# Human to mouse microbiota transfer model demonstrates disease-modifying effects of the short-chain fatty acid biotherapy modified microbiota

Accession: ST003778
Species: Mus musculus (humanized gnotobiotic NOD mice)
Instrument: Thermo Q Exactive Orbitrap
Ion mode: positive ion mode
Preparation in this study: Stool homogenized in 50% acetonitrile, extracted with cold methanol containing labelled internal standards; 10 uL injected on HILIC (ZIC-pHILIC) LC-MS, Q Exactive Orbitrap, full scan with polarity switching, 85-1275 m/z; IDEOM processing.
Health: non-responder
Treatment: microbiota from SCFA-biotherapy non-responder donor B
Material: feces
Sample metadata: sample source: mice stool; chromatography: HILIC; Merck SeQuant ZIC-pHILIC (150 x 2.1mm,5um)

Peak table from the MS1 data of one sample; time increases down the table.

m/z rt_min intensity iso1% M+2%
184.097 8.55 4.6e6 - -
320.133 8.55 2.9e6 - -
290.137 8.55 1.6e6 - -
367.152 8.55 1.1e6 - -
237.124 8.57 2.3e6 - -
280.140 8.57 1.9e6 - -
337.154 8.57 1.5e6 - -
266.139 8.57 1.2e6 - -
251.103 8.58 5.2e6 - -
166.050 8.58 1.7e6 - -
287.161 8.58 1.7e6 - -
308.161 8.58 1.3e6 - -
286.159 8.58 1.0e6 - -
141.114 8.58 1.0e6 - -
565.168 8.58 1.0e6 - -
231.106 8.60 5.2e6 25 -
231.134 8.60 4.9e6 - -
256.082 8.60 4.2e6 - -
250.094 8.60 3.8e6 - -
268.129 8.60 3.1e6 - -
289.140 8.60 2.4e6 - -
217.119 8.60 1.9e6 - -
283.089 8.60 1.7e6 - -
173.093 8.60 1.5e6 - -
357.166 8.60 1.5e6 - -
358.109 8.60 1.3e6 - -
153.066 8.60 1.2e6 - -
399.179 8.60 1.2e6 - -
285.095 8.60 1.2e6 - -
366.155 8.61 2.2e6 - -
315.171 8.61 1.8e6 - -
343.161 8.61 1.6e6 - -
307.129 8.61 1.2e6 - -
241.102 8.61 1.2e6 - -
255.098 8.61 1.1e6 - -
243.106 8.61 1.1e6 - -
191.082 8.61 1.0e6 - -
284.149 8.63 3.8e6 - -
289.118 8.63 2.1e6 - -
362.182 8.63 1.8e6 - -
